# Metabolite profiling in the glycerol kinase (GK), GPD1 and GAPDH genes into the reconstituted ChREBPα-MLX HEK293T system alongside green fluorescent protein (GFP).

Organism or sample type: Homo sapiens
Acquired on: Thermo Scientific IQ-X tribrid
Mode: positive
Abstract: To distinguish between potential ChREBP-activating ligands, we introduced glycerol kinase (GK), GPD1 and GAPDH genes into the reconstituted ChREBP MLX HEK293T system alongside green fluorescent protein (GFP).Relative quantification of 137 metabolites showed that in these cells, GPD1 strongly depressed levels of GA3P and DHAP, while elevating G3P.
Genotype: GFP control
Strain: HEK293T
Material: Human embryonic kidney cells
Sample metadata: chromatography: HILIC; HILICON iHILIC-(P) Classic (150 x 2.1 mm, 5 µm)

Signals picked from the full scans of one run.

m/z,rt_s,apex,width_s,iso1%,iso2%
255.109,331,1.1e5,9,-,-
212.165,331,8.8e4,35,-,-
250.051,332,5.9e5,17,9,11
312.112,332,3.1e5,9,-,-
119.016,332,2.5e5,18,-,-
304.133,332,2.4e5,41,-,-
214.127,332,1.8e5,20,-,-
266.056,332,1.7e5,14,-,-
231.098,332,1.5e5,9,-,-
228.087,332,1.5e5,15,-,-
208.170,332,1.3e5,38,-,-
244.130,332,1.3e5,21,-,-
228.089,332,1.3e5,9,-,-
209.069,332,1.0e5,32,-,-
136.043,332,9.8e4,20,-,-
194.154,332,7.4e4,26,-,-
315.167,332,6.9e4,12,-,-
145.097,332,6.1e4,9,-,-
332.183,332,5.9e4,18,-,-
310.202,332,5.8e4,40,-,-
184.043,332,5.8e4,8,-,-
172.097,332,5.4e4,26,-,-
262.111,332,5.4e4,9,-,-
232.064,332,5.3e4,31,-,-
230.114,332,5.2e4,34,-,-
282.049,334,2.4e5,9,-,-
413.143,334,9.1e4,9,-,-
281.010,334,6.5e4,11,-,-
266.075,334,5.9e4,9,-,-
245.036,334,5.4e4,9,-,-
228.068,334,5.3e4,18,-,-
336.178,334,5.1e4,6,-,-
257.150,334,4.6e4,21,-,-
218.093,334,3.7e4,8,-,-
267.109,335,3.4e5,9,-,-
174.124,335,2.8e5,9,-,-
146.060,335,2.3e5,11,-,-
219.077,335,2.1e5,9,-,-
409.173,335,1.1e5,8,-,-
201.066,335,6.2e4,8,-,-
240.123,335,5.5e4,11,-,-
118.065,335,4.9e4,12,-,-
160.076,335,4.9e4,11,-,-
455.182,335,4.5e4,6,-,-
175.087,337,3.7e5,11,-,-
157.076,337,2.7e5,11,-,-
158.084,337,2.7e5,11,-,-
127.123,337,2.2e5,11,-,-
132.081,337,1.8e5,11,-,-
206.095,337,1.5e5,11,-,-
163.072,337,1.4e5,11,-,-
265.036,337,1.2e5,12,-,-
227.080,337,1.2e5,12,-,-
84.081,337,1.1e5,12,-,-
76.039,337,1.1e5,14,-,-
237.087,337,9.9e4,11,-,-
158.060,337,9.0e4,8,-,-
409.188,337,6.6e4,8,-,-
283.033,337,6.3e4,9,-,-
201.088,337,5.9e4,15,-,-
144.081,337,5.8e4,11,-,-
191.082,337,5.5e4,12,-,-
112.040,337,5.1e4,9,-,-
209.056,337,5.0e4,11,-,-
656.326,337,4.6e4,9,-,-
345.178,337,4.5e4,18,-,-
230.093,337,4.1e4,6,-,-
162.055,337,3.9e4,8,-,-
458.155,337,3.8e4,8,-,-
173.071,337,3.7e4,11,-,-
145.061,337,3.7e4,11,-,-
227.064,338,6.3e5,14,-,-
187.072,338,3.6e5,14,-,-
245.077,338,1.6e5,11,-,-
249.062,338,1.3e5,11,-,-
275.172,338,1.2e5,9,-,-
188.079,338,8.0e4,12,-,-
126.055,338,7.5e4,37,-,-
244.042,338,6.7e4,9,-,-
267.059,338,5.4e4,9,-,-
673.341,338,4.0e4,9,-,-
344.182,338,3.7e4,26,-,-
203.082,338,3.7e4,9,-,-
112.896,340,2.9e5,19,-,-
285.120,340,2.2e5,9,15,-
169.097,340,1.2e5,11,-,-
273.049,340,6.3e4,8,-,-
295.130,340,6.1e4,12,27,-
246.109,341,2.2e5,9,-,-
104.073,341,7.7e4,9,-,-
212.105,341,5.8e4,20,-,-
228.110,341,4.8e4,8,-,-
227.114,341,4.7e4,9,-,-
104.075,341,4.6e4,6,-,-
276.120,341,4.4e4,28,-,-
103.050,341,4.4e4,6,-,-
262.129,343,5.7e5,11,11,-
139.050,343,1.8e5,25,-,-
162.022,343,1.0e5,26,-,-
188.056,344,5.6e5,9,8,-
160.061,344,8.0e4,8,-,-
146.118,344,4.6e4,8,-,-
254.101,344,4.1e4,17,-,-
96.922,346,4.0e5,6,-,-
99.044,346,3.2e5,5,-,-
80.948,346,3.1e5,6,-,-
196.097,346,1.3e5,9,-,-
98.919,346,1.2e5,6,-,-
114.893,346,9.2e4,19,-,-
718.023,346,7.4e4,12,-,-
720.020,346,5.7e4,19,-,-
183.996,346,5.2e4,8,-,-
181.999,346,5.1e4,26,-,-
140.904,346,3.6e4,16,-,-
120.066,348,4.1e5,40,-,-
111.055,348,3.9e5,9,-,-
192.033,348,3.2e5,11,-,-
338.051,348,2.2e5,25,-,-
340.048,348,2.1e5,17,-,-
85.076,348,1.9e5,6,-,-
88.112,348,1.8e5,37,-,-
444.058,348,1.3e5,15,-,-
733.997,348,1.3e5,12,-,-
103.087,348,1.1e5,12,-,-
735.994,348,1.1e5,12,-,-
448.052,348,1.1e5,11,-,-
336.054,348,1.1e5,28,-,-
88.076,348,9.9e4,41,-,-
732.000,348,9.8e4,20,-,-
273.080,348,9.7e4,9,-,-
207.124,348,8.3e4,34,-,-
716.026,348,8.0e4,8,-,-
393.052,348,7.1e4,25,-,-
154.981,348,7.0e4,16,-,-
327.167,348,6.9e4,20,-,-
158.154,348,6.6e4,43,-,-
182.191,348,6.4e4,43,-,-
82.053,348,6.1e4,12,-,-
308.092,348,5.8e4,16,-,-
240.098,348,5.5e4,8,-,-
395.049,348,5.4e4,8,-,-
730.003,348,5.3e4,12,-,-
442.061,348,5.1e4,11,-,-
200.184,348,4.9e4,37,-,-
873.076,348,4.4e4,12,-,-
97.076,348,3.6e4,29,-,-
179.041,349,3.7e5,12,-,-
124.087,349,3.7e5,35,-,-
220.118,349,3.4e5,19,-,-
499.058,349,2.7e5,9,-,-
129.102,349,2.6e5,9,-,-
261.091,349,2.6e5,8,-,-
497.061,349,2.3e5,8,-,-
501.055,349,2.1e5,9,-,-
285.048,349,2.0e5,11,-,-
707.077,349,2.0e5,11,-,-
74.097,349,1.9e5,32,-,-
607.062,349,1.8e5,9,-,-
446.055,349,1.8e5,11,-,-
658.068,349,1.8e5,9,-,-
660.065,349,1.7e5,9,-,-
605.065,349,1.7e5,11,-,-
215.139,349,1.6e5,25,-,-
603.068,349,1.6e5,9,-,-
662.062,349,1.5e5,9,-,-
148.061,349,1.5e5,11,-,-
552.061,349,1.5e5,8,44,64
181.038,349,1.3e5,16,-,-
287.045,349,1.3e5,11,-,-
656.071,349,1.3e5,11,-,-
609.059,349,1.2e5,12,-,-
367.151,349,1.2e5,9,-,-
283.051,349,1.1e5,9,-,-
721.056,349,9.5e4,12,-,-
503.052,349,9.2e4,9,-,-
114.055,349,8.9e4,35,-,-
391.055,349,8.7e4,12,-,-
152.983,349,8.4e4,23,-,-
218.049,349,8.2e4,14,-,-
550.064,349,8.2e4,9,-,-
664.059,349,7.5e4,14,-,-
342.045,349,7.4e4,26,-,-
210.076,349,7.0e4,8,-,-
88.064,349,6.6e4,8,-,-
241.082,349,6.4e4,8,-,-
737.992,349,6.1e4,20,-,-
132.066,349,6.1e4,35,-,-
146.081,349,5.9e4,15,-,-
551.063,349,5.9e4,6,-,-
495.064,349,5.6e4,8,-,-
100.076,349,5.5e4,37,-,-
290.242,349,5.5e4,11,-,-
450.049,349,5.4e4,9,-,-
151.097,349,4.8e4,32,-,-
365.208,349,4.8e4,37,-,-
874.075,349,4.8e4,12,-,-
296.065,349,4.6e4,8,-,-
102.092,349,4.6e4,11,-,-
138.066,349,4.3e4,41,-,-
79.229,349,4.0e4,15,-,-
232.044,349,3.9e4,16,-,-
234.041,349,3.9e4,11,-,-
389.058,349,3.8e4,19,-,-
239.106,351,7.1e5,8,-,-
274.077,351,3.7e5,9,-,-
100.022,351,1.8e5,8,-,-
217.082,351,1.3e5,14,-,-
313.131,351,9.3e4,8,-,-
330.157,351,6.0e4,6,-,-
218.139,352,5.3e5,9,-,-
158.118,352,4.6e5,15,9,-
74.024,352,2.8e5,9,-,-
239.139,352,2.4e5,29,-,-
90.091,352,2.1e5,34,-,-
219.098,352,1.9e5,9,-,-
106.050,352,1.6e5,12,-,-
205.119,352,1.6e5,14,-,-
164.057,352,1.3e5,12,-,-
232.155,352,1.2e5,9,-,-
121.966,352,1.0e5,38,-,-
81.034,352,1.0e5,6,-,-
164.038,352,9.9e4,8,-,-
270.134,352,9.5e4,9,-,-
134.081,352,9.2e4,19,-,-
170.103,352,9.0e4,5,-,-
195.048,352,8.9e4,9,-,-
354.103,352,7.4e4,8,-,-
123.964,352,7.4e4,26,-,-
180.087,352,7.3e4,19,-,-
358.198,352,6.7e4,15,-,-
172.037,352,6.6e4,8,-,-
257.050,352,6.4e4,9,-,-
130.032,352,6.3e4,9,-,-
167.070,352,6.2e4,6,-,-
98.984,352,6.0e4,5,-,-
295.006,352,5.7e4,9,-,-
226.108,352,4.7e4,28,-,-
275.124,352,4.7e4,6,-,-
125.000,352,4.6e4,9,-,-
165.065,352,4.0e4,9,-,-
388.155,352,3.6e4,9,-,-
191.032,354,3.6e5,6,-,-
216.031,354,2.7e5,8,-,-
234.078,354,2.1e5,17,-,-
232.004,354,1.8e5,8,-,-
204.029,354,6.3e4,12,-,-
182.068,354,3.9e4,8,-,-
199.072,355,1.6e5,8,-,-
257.125,355,1.1e5,9,-,-
273.049,355,6.4e4,6,-,-
301.151,355,5.9e4,11,-,-
294.119,355,5.9e4,9,-,-
250.082,355,5.3e4,17,-,-
144.102,357,7.0e5,9,8,-
218.114,357,5.6e5,9,10,-
277.086,357,5.1e5,6,-,-
276.120,357,4.1e5,8,-,-
72.083,357,3.7e5,9,-,-
190.108,357,2.8e5,9,-,-
235.093,357,2.7e5,9,-,-
272.090,357,1.3e5,6,-,-
172.133,357,1.3e5,9,-,-
340.162,357,9.0e4,5,-,-
800.351,357,8.8e4,9,75,-
421.202,357,8.7e4,15,-,-
352.093,357,8.0e4,8,-,-
170.093,357,7.9e4,12,-,-
156.077,357,7.9e4,11,-,-
324.105,357,7.3e4,6,-,-
212.107,357,7.0e4,17,-,-
352.172,357,6.0e4,6,-,-
278.106,357,4.7e4,8,-,-
458.154,357,4.4e4,11,-,-
332.074,357,4.3e4,20,-,-
416.165,357,3.8e4,6,-,-
262.051,357,3.6e4,8,-,-
394.183,358,4.7e5,14,16,-
175.072,358,3.8e5,8,-,-
118.081,358,3.5e5,8,-,-
158.045,358,2.5e5,8,-,-
196.064,358,1.1e5,6,-,-
432.139,358,1.0e5,9,-,-
73.078,358,7.7e4,8,-,-
80.050,358,6.9e4,11,-,-
117.749,358,5.5e4,6,-,-
96.081,358,4.3e4,6,-,-
381.189,358,4.0e4,6,-,-
72.082,360,4.2e5,8,-,-
222.109,360,1.6e5,9,-,-
177.087,360,1.5e5,8,-,-
160.133,360,1.5e5,8,-,-
261.145,360,1.3e5,8,-,-
72.084,360,1.1e5,6,-,-
162.113,360,7.0e4,6,-,-
157.170,360,5.0e4,6,-,-
132.077,361,5.3e5,6,10,-
184.074,361,4.8e5,22,-,-
143.082,361,1.0e5,8,-,-
160.097,365,7.1e5,10,-,-
116.084,365,5.8e5,12,-,-
238.075,365,4.8e5,7,-,-
116.059,365,4.0e5,15,-,-
81.045,365,3.6e5,12,-,-
406.183,365,3.5e5,7,-,-
266.056,365,2.9e5,12,-,-
601.334,365,2.9e5,12,-,-
86.096,366,6.9e5,25,-,-
390.150,366,4.7e5,9,-,-
420.199,367,4.9e5,9,-,-
71.062,370,1.7e5,6,-,-
116.063,372,7.1e5,7,-,-
120.081,372,2.4e5,7,-,-
116.047,372,1.2e5,7,-,-
208.049,373,1.6e5,6,-,-
192.075,373,1.5e5,4,-,-
247.129,373,1.1e5,10,-,-
146.092,375,2.5e5,7,-,-
218.114,375,2.5e5,7,-,-
214.091,375,1.7e5,24,-,-
130.159,375,1.5e5,7,-,-
243.134,375,1.0e5,7,-,-
660.064,375,9.7e4,9,-,-
206.103,376,1.9e5,7,-,-
159.051,376,1.5e5,6,-,-
152.038,376,5.1e4,6,-,-
97.029,378,3.9e5,7,-,-
99.044,378,2.6e5,6,-,-
186.076,378,1.4e5,10,-,-
275.124,378,6.5e4,7,-,-
109.029,378,5.7e4,6,-,-
101.023,378,4.0e4,6,-,-
203.139,379,6.1e5,9,-,-
144.102,379,4.1e5,9,-,-
143.082,379,2.7e5,13,-,-
259.075,379,2.4e5,7,-,-
163.060,379,2.4e5,7,-,-
168.066,379,2.0e5,12,-,-
230.114,379,1.9e5,8,-,-
146.027,379,1.6e5,27,-,-
115.050,379,1.5e5,8,-,-
188.074,379,1.5e5,7,-,-
247.075,379,1.2e5,7,-,-
189.124,379,1.0e5,7,-,-
172.133,379,9.8e4,10,-,-
241.155,379,9.7e4,10,-,-
364.118,379,7.4e4,6,-,-
302.071,379,7.1e4,6,-,-
216.123,379,6.5e4,9,-,-
115.039,379,5.9e4,6,-,-
206.049,379,4.8e4,6,-,-
202.144,379,4.1e4,8,-,-
228.087,379,4.0e4,8,-,-
96.068,379,4.0e4,7,-,-
364.154,379,4.0e4,8,-,-
147.085,379,3.7e4,6,-,-
152.071,381,6.5e5,8,7,-
278.124,381,4.5e5,9,12,-
184.074,381,3.9e5,14,-,-
172.097,381,2.9e5,14,-,-
112.896,381,1.3e5,12,-,-
100.076,381,8.1e4,17,-,-
134.081,381,6.9e4,8,-,-
293.081,381,5.9e4,12,-,-
304.151,381,5.6e4,11,-,-
232.118,381,3.7e4,11,-,-
148.097,382,6.8e5,6,-,-
260.113,382,1.2e5,9,-,-
193.090,382,4.7e4,9,-,-
244.130,384,2.4e5,9,-,-
239.106,384,1.8e5,9,-,-
234.109,384,7.7e4,15,-,-
105.090,384,5.2e4,9,-,-
786.165,385,5.1e5,6,-,-
338.051,385,4.7e5,17,-,-
72.081,385,4.5e5,12,-,-
203.103,385,3.9e5,9,-,-
283.050,385,2.6e5,8,-,-
123.055,385,2.6e5,38,-,-
418.555,385,1.6e5,9,-,-
148.061,385,1.6e5,11,-,-
718.023,385,1.4e5,8,-,-
391.055,385,1.4e5,17,-,-
342.045,385,1.4e5,15,-,-
556.056,385,1.4e5,6,-,-
141.066,385,1.2e5,25,-,-
875.073,385,1.2e5,9,75,69
84.044,385,1.1e5,17,-,-
450.049,385,9.6e4,6,-,-
88.064,385,9.3e4,8,-,-
348.071,385,9.1e4,12,-,-
457.112,385,8.5e4,6,-,-
183.996,385,8.4e4,8,-,-
311.549,385,8.4e4,9,-,-
395.048,385,7.9e4,14,-,-
152.983,385,7.6e4,15,-,-
185.165,385,7.5e4,11,-,-
306.265,385,7.2e4,8,-,-
93.019,385,6.7e4,8,-,-
126.055,385,6.6e4,14,-,-
232.044,385,6.1e4,14,-,-
